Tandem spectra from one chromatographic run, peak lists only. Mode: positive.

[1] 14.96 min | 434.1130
strong (>30%): 141.9836 252.9626 291.9757 292.9832 293.9940 305.9941 376.0709 390.0869 392.1014 393.1047

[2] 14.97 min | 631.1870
strong (>30%): 631.1857
medium (5-30%): 283.0517
weak (<5%): 147.0712 181.1513 221.0790 287.9754 435.9695 493.7604 555.8933 579.3524

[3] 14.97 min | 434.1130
strong (>30%): 250.9442 252.9623 292.9820 293.9874 305.9893 348.0380 376.0728 377.0658 390.0846 392.0989

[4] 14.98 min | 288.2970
strong (>30%): 88.0802 106.0896 288.2967
medium (5-30%): 70.0703 71.0872 72.0885 88.1220 244.2680 248.9985 270.2913

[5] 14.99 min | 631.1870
strong (>30%): 631.1849
medium (5-30%): 115.1141 119.0890 147.1174 283.1531 567.3177 592.3703 604.4254
weak (<5%): 121.0746 293.2140

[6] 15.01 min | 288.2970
strong (>30%): 70.0683 88.0782 106.0906 288.2956
medium (5-30%): 178.9760 192.9932 205.0202 222.9468 226.2577 270.2859

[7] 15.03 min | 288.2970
strong (>30%): 70.0688 88.0790 106.0919 288.2964
medium (5-30%): 166.9674 205.0207 220.0136 222.9569 248.9868 263.9786

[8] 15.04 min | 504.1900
strong (>30%): 462.1819
medium (5-30%): 420.1685 446.1512 463.1843 464.1808
weak (<5%): 141.9820 266.9785 305.9899 306.9971 444.1660

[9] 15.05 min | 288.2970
strong (>30%): 70.0686 88.0789 106.0916
medium (5-30%): 85.1050 102.1036 137.0382 139.0381 205.0245 252.9520 271.2918

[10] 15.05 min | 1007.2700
strong (>30%): 1007.2643
weak (<5%): 335.2286 1005.2630 1005.7302

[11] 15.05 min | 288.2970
strong (>30%): 70.0689 88.0791 106.0899
medium (5-30%): 58.0740 69.0692 71.0885 95.9955 102.0965 270.2808 271.2802

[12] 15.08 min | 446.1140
strong (>30%): 147.0703 207.0415 306.9924 324.9986 362.0837 364.1084 404.1091 406.1139 407.1171 446.1132

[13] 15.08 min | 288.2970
strong (>30%): 70.0685 88.0794 106.0901 107.9235 288.2935
medium (5-30%): 102.0948 202.0222 226.2605 248.9566 270.2938

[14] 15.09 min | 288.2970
strong (>30%): 70.0693 88.0803 106.0929 288.2986
medium (5-30%): 71.0772 98.9652 100.9512 165.9624 270.2770 271.2957

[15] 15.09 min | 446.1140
strong (>30%): 147.0681 406.1198
medium (5-30%): 224.9676 292.9823 305.9913 306.9946 324.9929 376.0724 388.1084 404.1104

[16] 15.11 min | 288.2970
strong (>30%): 88.0793 106.0918 288.2995
medium (5-30%): 70.0603 70.0697 85.1055 88.0219 148.0127 242.0617 250.9761

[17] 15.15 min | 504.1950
strong (>30%): 462.1818
medium (5-30%): 266.9803 320.0050 420.1655 444.1721 446.1492 463.1829 464.1786
weak (<5%): 305.9920 306.9970

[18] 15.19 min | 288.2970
strong (>30%): 70.0703 88.0800 106.0909
medium (5-30%): 71.0707 86.0655 86.1078 107.0879 188.1149 226.2555 271.2822

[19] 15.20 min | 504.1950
strong (>30%): 462.1810
medium (5-30%): 266.9769 292.9828 420.1686 444.1689 446.1534 463.1819 464.1768
weak (<5%): 305.9904 320.0067

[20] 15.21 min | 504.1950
strong (>30%): 462.1825
medium (5-30%): 266.9794 420.1695 444.1713 446.1543 463.1838 464.1803
weak (<5%): 141.9829 292.9861 306.9915

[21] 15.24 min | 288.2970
strong (>30%): 70.0678 88.0794 106.0919
medium (5-30%): 71.0883 89.0754 102.1005 220.0004 288.2992
weak (<5%): 81.0729 242.2596

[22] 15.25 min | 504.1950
strong (>30%): 462.1816
medium (5-30%): 266.9782 420.1705 444.1680 446.1523 463.1875 464.1803
weak (<5%): 224.9675 292.9813 306.9923

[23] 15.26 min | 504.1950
strong (>30%): 462.1819
medium (5-30%): 266.9807 420.1676 444.1683 446.1501 463.1847 464.1786
weak (<5%): 292.9832 305.9912 307.0005

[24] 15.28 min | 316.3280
strong (>30%): 88.0799 106.0903 298.3224
medium (5-30%): 70.0688 71.0703 71.0894 73.0264 89.1242 102.0950 145.1012

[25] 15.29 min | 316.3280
strong (>30%): 88.0802 106.0902 316.3249
medium (5-30%): 70.0619 70.0687 71.0885 102.0920 149.0857 298.3140 314.3212

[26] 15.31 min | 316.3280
strong (>30%): 70.0690 71.0852 88.0781 106.0891 316.3261
medium (5-30%): 102.0931 105.0379 107.0949 226.2593 272.3080

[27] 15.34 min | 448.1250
strong (>30%): 392.0993 404.1019 406.1152 418.1190
medium (5-30%): 141.9827 292.9830 350.0905 390.0853 405.1061 407.1193

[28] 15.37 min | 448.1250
strong (>30%): 392.1001 404.1023 406.1151 418.1189
medium (5-30%): 141.9833 292.9832 305.9915 364.1040 405.1083 407.1206

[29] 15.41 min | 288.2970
strong (>30%): 70.0682 88.0797 106.0911 288.2986
medium (5-30%): 102.0948 127.1098 132.0834 194.9606 244.2673 250.9726

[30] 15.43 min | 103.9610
strong (>30%): 65.0432 92.0521 93.0618
medium (5-30%): 67.0492 77.0390 77.0466 80.0484 80.0566

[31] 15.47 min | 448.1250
strong (>30%): 392.1016 404.1036 406.1159 418.1186
medium (5-30%): 305.9902 350.0897 364.1054 376.0713 405.1067 407.1200

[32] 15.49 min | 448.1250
strong (>30%): 392.1012 404.1025 406.1151 418.1178
medium (5-30%): 141.9826 292.9827 350.0903 364.1048 376.0728 405.1071

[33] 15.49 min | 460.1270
strong (>30%): 292.9809 305.9900 376.0703 390.0861 392.0982 406.1159
medium (5-30%): 293.9848 377.0728 391.0876 418.1188

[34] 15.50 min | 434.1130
strong (>30%): 392.1026
medium (5-30%): 224.9682 248.9703 266.9813 292.9803 307.0002 367.0207 374.0832 376.0695 394.0920

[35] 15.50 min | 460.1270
strong (>30%): 292.9834 305.9919 376.0700 390.0857 392.0962 406.1177
medium (5-30%): 293.9876 334.0212 377.0745 418.1155

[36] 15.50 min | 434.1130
strong (>30%): 392.1018
medium (5-30%): 141.9843 252.9630 266.9791 288.9919 350.0859 374.0877 376.0612 393.1069 394.1043

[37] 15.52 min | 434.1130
strong (>30%): 350.0896 392.1039
medium (5-30%): 141.9834 224.9718 266.9781 305.9946 374.0952 376.0657 377.0690 393.1068

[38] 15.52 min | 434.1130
strong (>30%): 392.1024
medium (5-30%): 141.9793 266.9773 292.9813 306.9991 350.0880 374.0863 376.0751 393.1037 394.1093

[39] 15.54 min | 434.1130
strong (>30%): 392.1023
medium (5-30%): 141.9830 209.1174 262.0202 266.9835 292.9815 350.0885 374.0902 376.0744 393.1085

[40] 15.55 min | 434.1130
strong (>30%): 392.1006
medium (5-30%): 141.9831 266.9812 292.9876 307.0027 350.0896 374.0896 376.0818 393.1028 394.0945

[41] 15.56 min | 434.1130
strong (>30%): 392.1006
medium (5-30%): 141.9839 224.9651 266.9783 292.9829 305.9896 350.0927 374.0935 376.0720 393.1011

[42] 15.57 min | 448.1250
strong (>30%): 392.1024 404.1028 406.1161 418.1163
medium (5-30%): 141.9822 292.9820 376.0738 390.0866 405.1062 407.1169

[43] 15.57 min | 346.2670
strong (>30%): 149.0344 162.0428 346.2656
medium (5-30%): 150.0402
weak (<5%): 109.0150 136.0260 148.0260 151.0302 163.0479 176.0606

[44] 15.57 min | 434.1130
strong (>30%): 392.1021
medium (5-30%): 141.9804 224.9717 244.9669 266.9819 293.9702 309.9829 365.7852 376.0597 393.1105

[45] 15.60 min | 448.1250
strong (>30%): 392.1022 404.1036 406.1178
medium (5-30%): 141.9817 266.9767 292.9843 364.1048 405.1045 407.1182 418.1209

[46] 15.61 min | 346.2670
strong (>30%): 149.0344 346.2663
medium (5-30%): 150.0404 162.0426
weak (<5%): 109.0147 136.0254 148.0269 151.0315 163.0469 176.0585

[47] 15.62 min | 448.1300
strong (>30%): 392.1054 404.1037 406.1165 418.1186
medium (5-30%): 141.9856 292.9842 350.0913 364.1057 390.0862 405.1074

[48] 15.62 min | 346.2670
strong (>30%): 149.0344 346.2659
medium (5-30%): 150.0406 162.0430
weak (<5%): 109.0141 117.0606 136.0252 148.0249 163.0470 176.0565

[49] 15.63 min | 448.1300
strong (>30%): 392.1016 404.1062 406.1177
medium (5-30%): 141.9852 266.9829 364.1030 390.0919 405.1064 407.1188 418.1169

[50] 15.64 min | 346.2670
strong (>30%): 149.0349 346.2659
medium (5-30%): 150.0405 162.0421
weak (<5%): 109.0148 136.0261 148.0268 163.0451 164.0420 176.0589

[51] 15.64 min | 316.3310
strong (>30%): 88.0792 106.0909 316.3311
medium (5-30%): 70.0676 91.0582 100.0777 102.0976 202.0808 222.0960 298.3116

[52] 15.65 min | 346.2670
strong (>30%): 149.0343 346.2657
medium (5-30%): 150.0413 162.0425
weak (<5%): 109.0139 117.0596 136.0256 148.0275 163.0469 176.0588

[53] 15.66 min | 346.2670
strong (>30%): 149.0343 346.2648
medium (5-30%): 148.0264 150.0389 162.0430
weak (<5%): 109.0136 117.0587 136.0283 163.0460 268.0684

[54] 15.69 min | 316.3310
strong (>30%): 88.0802 106.0895 316.3287
medium (5-30%): 70.0680 85.1078 89.0812 209.1154 221.0936 226.0367 298.3148

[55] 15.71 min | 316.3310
strong (>30%): 88.0789 106.0926 316.3284
medium (5-30%): 70.0692 102.0963 103.0666 179.0322 192.9801 250.1279 298.3151

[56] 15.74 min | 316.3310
strong (>30%): 70.0688 88.0802 106.0903 316.3286
medium (5-30%): 72.0835 89.0841 106.1379 107.0626 172.9831 174.1344

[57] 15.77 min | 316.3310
strong (>30%): 70.0660 88.0796 106.0901
medium (5-30%): 70.0731 89.0857 102.0939 124.9659 147.0815 184.0878 298.3231

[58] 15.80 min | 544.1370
strong (>30%): 543.1330 544.1335

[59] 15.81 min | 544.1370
strong (>30%): 543.1332 544.1329

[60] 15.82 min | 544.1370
strong (>30%): 543.1337 544.1329
